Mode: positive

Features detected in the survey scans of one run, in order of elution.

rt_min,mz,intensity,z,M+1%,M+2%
2.16,149.967,3.0e0,-,-,-
2.17,186.957,2.8e1,-,-,-
2.17,151.044,5.1e0,-,-,-
2.17,145.960,5.1e0,-,-,-
2.18,143.959,1.2e1,-,-,-
2.18,147.936,4.1e0,-,-,-
2.19,114.972,1.3e1,-,-,-
2.19,322.090,6.1e0,-,-,-
2.19,574.140,6.1e0,-,-,-
2.19,171.993,5.1e0,-,-,-
2.19,115.955,3.0e0,-,-,-
2.21,158.005,1.5e1,-,-,-
2.21,265.096,3.0e0,-,-,-
2.22,143.963,1.3e1,-,-,-
2.22,304.150,8.1e0,-,-,-
2.22,102.015,6.1e0,-,-,-
2.22,159.980,6.1e0,-,-,-
2.22,113.061,3.0e0,-,-,-
2.23,115.972,8.1e0,-,-,-
2.25,395.097,3.0e0,-,-,-
2.26,100.508,1.1e1,-,-,-
2.27,111.021,1.5e1,-,-,-
2.27,145.934,1.1e1,-,-,-
2.27,130.015,6.1e0,-,-,-
2.27,310.180,5.1e0,-,-,-
2.27,156.971,8.1e0,-,-,-
2.27,130.053,6.5e0,-,-,-
2.27,102.013,5.1e0,-,-,-
2.27,142.964,4.1e0,-,-,-
2.28,303.887,4.1e0,-,-,-
2.29,351.096,4.1e0,-,-,-
2.30,140.044,1.6e1,-,-,-
2.31,111.990,5.1e0,-,-,-
2.33,158.003,1.5e1,-,-,-
2.33,388.227,1.5e1,-,-,-
2.33,120.083,6.1e0,-,-,-
2.33,101.506,4.1e0,-,-,-
2.34,550.257,4.1e0,-,-,-
2.35,202.947,5.1e0,-,-,-
2.38,296.128,6.1e0,-,-,-
2.39,186.960,3.1e1,-,-,-
2.39,179.055,1.9e1,-,-,-
2.39,100.505,8.1e0,-,-,-
2.39,112.960,8.1e0,-,-,-
2.40,162.026,7.1e0,-,-,-
2.45,128.954,3.9e1,-,-,-
2.45,142.967,7.1e0,-,-,-
2.46,111.022,2.0e1,-,-,-
2.46,120.087,8.1e0,-,-,-
2.46,100.510,6.1e0,-,-,-
2.47,110.022,6.2e0,-,-,-
2.48,158.006,1.7e1,-,-,-
2.49,116.066,7.9e0,-,-,-
2.49,135.947,4.1e0,-,-,-
2.50,291.968,1.1e1,-,-,-
2.51,244.980,4.1e0,-,-,-
2.52,112.023,5.1e0,-,-,-
2.53,432.241,3.0e0,-,-,-
2.54,110.019,3.0e0,-,-,-
2.55,168.091,2.6e1,-,-,-
2.55,107.050,2.1e1,-,-,-
2.59,137.063,3.9e1,-,-,-
2.59,159.973,8.5e0,-,-,-
2.59,112.960,6.1e0,-,-,-
2.60,131.975,4.1e0,-,-,-
2.60,111.023,1.7e1,-,-,-
2.60,143.961,8.1e0,-,-,-
2.60,129.954,4.1e0,-,-,-
2.61,110.020,9.1e0,-,-,-
2.61,112.019,8.1e0,-,-,-
2.62,130.003,7.1e0,-,-,-
2.64,145.935,1.4e1,-,-,-
2.64,114.973,1.0e1,-,-,-
2.64,390.177,6.1e0,-,-,-
2.65,370.000,4.3e1,-,-,-
2.65,155.030,2.7e1,-,-,-
2.66,137.023,1.7e1,-,-,-
2.66,169.057,1.4e1,-,-,-
2.66,102.013,8.1e0,-,-,-
2.66,131.968,5.1e0,-,-,-
2.66,195.125,2.6e1,-,-,-
2.67,446.227,3.0e0,-,-,-
2.68,100.507,6.1e0,-,-,-
2.68,159.952,6.1e0,-,-,-
2.69,142.966,8.1e0,-,-,-
2.70,112.957,1.3e1,-,-,-
2.71,130.967,4.3e1,-,-,-
2.71,202.955,6.1e0,-,-,-
2.71,115.972,8.1e0,-,-,-
2.72,516.218,7.1e0,-,-,-
2.73,158.086,1.1e1,-,-,-
2.74,186.960,3.2e1,-,-,-
2.74,156.969,1.3e1,-,-,-
2.74,505.206,5.7e0,-,-,-
2.74,472.234,5.1e0,-,-,-
2.74,100.513,4.1e0,-,-,-
2.75,360.216,1.0e1,-,-,-
2.75,126.965,5.1e0,-,-,-
2.76,158.007,1.9e1,-,-,-
2.77,120.079,6.1e0,-,-,-
2.77,100.506,6.0e0,-,-,-
2.77,102.011,9.1e0,-,-,-
2.78,159.029,3.8e1,-,-,-
2.78,308.091,2.8e1,-,-,-
2.80,322.220,1.8e1,-,-,-
2.80,213.163,6.1e0,-,-,-
2.82,128.956,3.4e1,-,-,-
2.82,111.985,1.6e1,-,-,-
2.82,141.960,4.2e1,-,-,-
2.82,114.975,1.5e1,-,-,-
2.83,145.929,1.4e1,-,-,-
2.84,115.971,9.1e0,-,-,-
2.84,156.965,6.1e0,-,-,-
2.84,114.081,5.1e0,-,-,-
2.85,204.144,8.1e0,-,-,-
2.88,115.963,1.0e1,-,-,-
2.88,275.881,7.1e0,-,-,-
2.88,140.966,3.0e0,-,-,-
2.89,110.017,1.3e1,-,-,-
2.89,169.977,5.1e0,-,-,-
2.89,128.029,4.1e0,-,-,-
2.90,128.953,3.8e1,-,-,-
2.90,111.019,2.4e1,-,-,-
2.90,117.941,1.2e1,-,-,-
2.90,130.010,7.1e0,-,-,-
2.90,113.018,4.1e0,-,-,-
2.91,114.074,7.2e0,-,-,-
2.92,100.510,7.1e0,-,-,-
2.92,358.214,4.1e0,-,-,-
2.93,319.138,3.5e1,-,-,-
2.93,135.102,1.7e1,-,-,-
2.93,433.235,4.1e0,-,-,-
2.96,114.970,1.3e1,-,-,-
2.96,213.161,9.1e0,-,-,-
2.96,128.036,3.0e0,-,-,-
2.98,158.007,2.1e1,-,-,-
2.98,143.960,7.1e0,-,-,-
2.99,141.963,3.7e1,-,-,-
2.99,145.933,1.2e1,-,-,-
2.99,115.969,7.1e0,-,-,-
2.99,141.004,4.1e0,-,-,-
3.01,112.958,1.0e1,-,-,-
3.02,146.064,1.9e1,-,-,-
3.02,129.949,3.0e0,-,-,-
3.04,143.952,6.1e0,-,-,-
3.04,132.098,4.1e0,-,-,-
3.06,206.050,1.5e1,-,-,-
3.06,110.023,7.2e0,-,-,-
3.06,100.507,7.1e0,-,-,-
3.07,115.965,1.3e1,-,-,-
3.08,322.093,3.0e0,-,-,-
3.10,253.130,3.0e1,-,-,-
3.10,130.006,8.1e0,-,-,-
3.11,131.978,4.4e0,-,-,-
3.12,137.986,3.0e0,-,-,-
3.13,141.961,3.9e1,-,-,-
3.13,145.933,1.1e1,-,-,-
3.13,116.067,7.1e0,-,-,-
3.14,208.944,6.1e0,-,-,-
3.15,158.004,2.4e1,-,-,-
3.15,143.954,6.1e0,-,-,-
3.15,126.953,4.4e0,-,-,-
3.15,112.017,1.1e1,-,-,-
3.18,102.126,3.0e0,-,-,-
3.19,202.948,6.1e0,-,-,-
3.20,189.332,6.1e0,-,-,-
3.21,321.155,4.0e1,-,-,-
3.21,146.065,3.2e1,-,-,-
3.21,192.066,1.5e1,-,-,-
3.21,159.970,1.3e1,-,-,-
3.21,130.062,8.1e0,-,-,-
3.21,150.051,4.1e0,-,-,-
3.22,407.144,1.1e1,-,-,-
3.22,165.057,8.1e0,-,-,-
3.26,158.007,2.0e1,-,-,-
3.26,502.266,4.1e0,-,-,-
3.28,111.019,2.3e1,-,-,-
3.29,130.011,9.1e0,-,-,-
3.29,100.512,7.0e0,-,-,-
3.30,112.020,9.2e0,-,-,-
3.31,110.022,8.0e0,-,-,-
3.31,139.023,5.8e0,-,-,-
3.31,188.080,5.1e0,-,-,-
3.32,186.960,3.4e1,-,-,-
3.32,170.065,1.2e1,-,-,-
3.32,155.039,5.1e0,-,-,-
3.33,158.001,2.0e1,-,-,-
3.33,111.982,1.1e1,-,-,-
3.33,193.927,4.1e0,-,-,-
3.34,283.178,3.1e1,-,-,-
3.34,108.958,3.0e0,-,-,-
3.35,176.978,3.7e0,-,-,-
3.36,730.167,2.6e1,-,-,-
3.36,102.027,6.1e0,-,-,-
3.37,728.182,5.1e0,-,-,-
3.37,125.983,3.0e0,-,-,-
3.38,236.936,7.1e0,-,-,-
3.38,317.199,3.0e0,-,-,-
3.40,552.256,2.8e1,-,-,-
3.40,551.919,1.7e1,-,-,-
